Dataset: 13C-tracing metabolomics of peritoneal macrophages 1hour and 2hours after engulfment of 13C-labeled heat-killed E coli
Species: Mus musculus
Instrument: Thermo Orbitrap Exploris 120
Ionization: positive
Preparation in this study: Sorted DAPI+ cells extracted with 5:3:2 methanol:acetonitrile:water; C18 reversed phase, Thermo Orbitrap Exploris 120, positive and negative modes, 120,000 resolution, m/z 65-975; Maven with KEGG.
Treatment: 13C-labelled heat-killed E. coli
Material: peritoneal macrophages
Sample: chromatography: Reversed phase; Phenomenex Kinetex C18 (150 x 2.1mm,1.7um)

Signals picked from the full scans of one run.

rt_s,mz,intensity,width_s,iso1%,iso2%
2,102.034,5.1e5,2,-,-
2,77.999,7.4e5,3,-,-
2,97.515,1.1e6,2,-,-
3,118.528,5.4e5,3,-,-
3,68.993,4.3e5,3,-,-
3,90.507,3.7e5,2,-,-
3,112.520,6.3e4,4,-,-
3,100.510,7.7e5,1,-,-
4,115.964,1.4e5,2,-,-
4,158.003,3.1e5,6,-,-
4,143.959,5.7e4,3,-,-
4,146.980,4.9e4,25,-,-
5,97.515,1.0e6,2,-,-
5,202.078,8.9e5,5,-,-
5,81.521,8.0e5,6,-,-
5,87.004,9.3e5,3,-,-
5,184.986,4.2e5,3,-,-
5,98.016,4.8e4,2,-,-
5,115.964,1.8e5,2,-,-
5,143.959,7.7e4,2,-,-
5,161.970,6.3e4,4,-,-
6,118.528,5.3e5,2,-,-
6,98.016,6.4e4,5,-,-
6,68.994,4.4e5,5,-,-
6,186.956,4.0e5,6,-,-
6,70.012,2.9e5,5,-,-
7,77.999,8.3e5,7,-,-
7,119.029,6.4e4,6,-,-
7,78.999,5.8e4,4,-,-
7,184.986,4.6e5,1,-,-
7,112.520,5.4e4,2,-,-
7,101.012,6.2e4,4,-,-
8,97.515,1.0e6,2,2,-
8,118.528,5.7e5,2,-,-
8,115.964,1.7e5,2,-,-
8,143.959,1.1e5,4,-,-
8,161.970,1.1e5,6,-,-
8,81.521,7.9e5,14,-,-
9,90.507,5.4e5,2,-,-
9,115.964,2.0e5,2,-,-
9,97.515,9.7e5,2,-,-
9,158.003,3.1e5,2,-,-
9,112.520,6.4e4,2,-,-
10,101.012,6.7e4,3,-,-
10,115.964,2.3e5,2,-,-
10,156.991,1.3e5,8,-,-
10,91.505,2.3e5,15,-,-
10,89.008,1.1e5,22,-,-
10,181.996,9.3e4,4,-,-
11,68.994,4.1e5,5,-,-
11,195.993,2.5e5,3,-,-
11,119.029,5.4e4,5,-,-
11,176.972,4.0e5,4,-,-
11,112.519,6.0e4,4,-,-
12,100.510,9.7e5,2,-,-
12,97.515,9.6e5,7,-,-
12,202.078,8.8e5,4,-,-
12,90.507,6.1e5,4,-,-
13,161.970,1.1e5,5,-,-
13,101.011,7.8e4,4,-,-
13,143.959,1.0e5,3,-,-
13,102.034,4.7e5,9,-,-
13,98.016,4.8e4,2,-,-
13,202.078,8.6e5,1,-,-
13,77.999,6.8e5,4,-,-
13,112.520,6.2e4,4,-,-
14,90.507,6.3e5,2,-,-
14,115.964,2.0e5,5,-,-
14,186.956,6.7e5,8,-,-
15,119.536,1.9e5,13,-,-
15,158.003,3.3e5,5,-,-
15,100.014,1.9e5,23,-,-
15,143.959,1.0e5,2,-,-
15,82.537,5.8e5,18,-,-
15,68.993,4.1e5,11,-,-
15,156.991,1.4e5,10,-,-
16,90.507,6.1e5,2,-,-
16,184.986,5.4e5,9,-,-
16,118.528,5.1e5,1,-,-
16,119.029,4.9e4,4,-,-
16,190.988,4.7e4,28,-,-
17,101.011,7.5e4,3,-,-
17,112.520,5.9e4,2,-,-
17,161.970,9.6e4,4,-,-
18,118.528,4.8e5,2,-,-
18,115.964,1.9e5,1,-,-
18,100.510,1.2e6,13,-,-
18,78.999,6.6e4,11,-,-
18,186.956,7.2e5,2,-,-
18,184.986,5.3e5,6,-,-
19,97.515,9.6e5,2,-,-
19,202.078,8.7e5,5,-,-
19,112.018,7.7e5,5,-,-
19,112.520,7.0e4,2,-,-
19,109.023,2.6e5,24,-,-
19,115.964,2.0e5,1,-,-
19,77.999,6.4e5,15,-,-
19,102.034,4.5e5,3,-,-
19,149.956,7.1e4,23,-,-
19,303.884,8.3e4,23,-,-
19,241.884,8.2e4,22,-,-
20,101.012,6.6e4,3,-,-
20,112.018,6.7e5,1,-,-
20,176.972,5.1e5,13,-,-
20,143.959,8.8e4,6,-,-
20,159.965,7.8e4,27,-,-
20,97.515,9.2e5,2,-,-
20,195.993,2.7e5,19,-,-
20,115.964,1.9e5,3,-,-
21,186.956,7.6e5,2,-,-
22,81.521,7.0e5,2,-,-
22,112.520,5.9e4,3,-,-
22,91.505,2.0e5,3,-,-
22,119.029,5.0e4,2,-,-
22,219.019,5.3e4,26,-,-
23,202.078,8.7e5,4,-,-
23,70.013,2.9e5,5,-,-
23,155.003,8.1e4,26,-,-
23,105.520,5.1e4,21,-,-
23,181.996,1.0e5,6,-,-
23,88.509,5.8e5,15,-,-
24,97.515,9.0e5,5,-,-
24,282.910,1.3e5,22,-,-
24,112.520,5.9e4,1,-,-
24,115.964,1.8e5,3,-,-
24,101.012,8.6e4,6,-,-
24,119.029,5.6e4,4,-,-
24,81.521,8.2e5,3,-,-
25,186.956,7.7e5,3,-,-
25,98.016,5.0e4,8,-,-
25,184.986,5.2e5,12,-,-
25,158.003,2.9e5,4,-,-
25,161.970,8.8e4,3,-,-
26,88.004,4.8e4,9,-,-
26,202.078,8.0e5,2,-,-
26,186.956,7.8e5,2,5,-
26,112.520,6.0e4,4,-,-
26,171.993,3.4e5,4,-,-
27,100.510,1.0e6,1,-,-
27,115.964,1.9e5,4,-,-
27,156.966,1.5e5,25,-,-
27,204.967,1.2e5,28,-,-
27,176.972,5.2e5,6,-,-
27,167.999,1.2e5,10,-,-
27,70.013,2.6e5,3,-,-
27,236.939,6.0e4,20,-,-
27,186.956,7.6e5,2,-,-
27,68.994,3.5e5,4,-,-
27,101.012,6.9e4,2,-,-
28,97.515,8.5e5,2,9,3
28,130.967,2.5e5,19,-,-
28,158.003,3.0e5,2,7,-
28,143.959,8.9e4,5,-,-
28,156.991,1.4e5,11,-,-
28,119.029,5.0e4,2,-,-
29,100.510,1.0e6,7,-,-
29,81.521,7.3e5,2,-,-
29,118.528,4.8e5,6,-,-
29,158.003,3.1e5,2,-,-
29,161.970,9.7e4,8,-,-
30,87.004,8.7e5,3,-,-
30,91.505,2.1e5,10,-,-
30,184.961,5.4e4,25,-,-
30,259.894,7.9e4,22,-,-
30,143.959,7.7e4,1,-,-
31,181.996,1.0e5,6,-,-
31,112.520,5.9e4,2,-,-
31,119.030,5.2e4,4,-,-
31,97.515,8.8e5,3,-,-
31,119.536,1.8e5,7,-,-
31,68.993,3.6e5,3,-,-
31,101.012,7.5e4,4,-,-
31,74.096,5.8e4,26,-,-
32,115.964,1.7e5,5,-,-
32,70.013,4.8e5,2,-,-
32,102.034,1.4e6,1,-,-
32,79.018,1.4e6,1,-,-
32,94.045,1.2e6,1,-,-
32,73.532,1.1e6,1,-,-
32,94.545,9.8e4,1,-,-
32,112.520,5.8e4,3,-,-
32,99.531,1.0e6,1,-,-
32,167.013,7.0e5,1,-,-
32,112.087,5.9e5,1,-,-
32,128.019,3.3e5,1,-,-
33,83.038,1.2e6,1,-,-
33,123.040,3.9e5,1,12,16
33,220.202,2.7e5,3,15,-
33,271.917,1.9e5,2,-,-
33,103.561,1.6e5,2,-,-
33,255.939,8.8e4,2,-,-
33,248.900,7.4e4,1,-,-
33,142.978,6.8e4,1,-,-
33,128.019,6.0e5,2,11,12
33,110.542,4.9e5,1,-,-
33,94.546,3.6e5,2,-,-
33,110.009,3.4e5,2,16,17
33,111.550,3.2e5,2,-,-
33,102.536,3.1e5,2,-,-
33,74.531,3.1e5,2,-,-
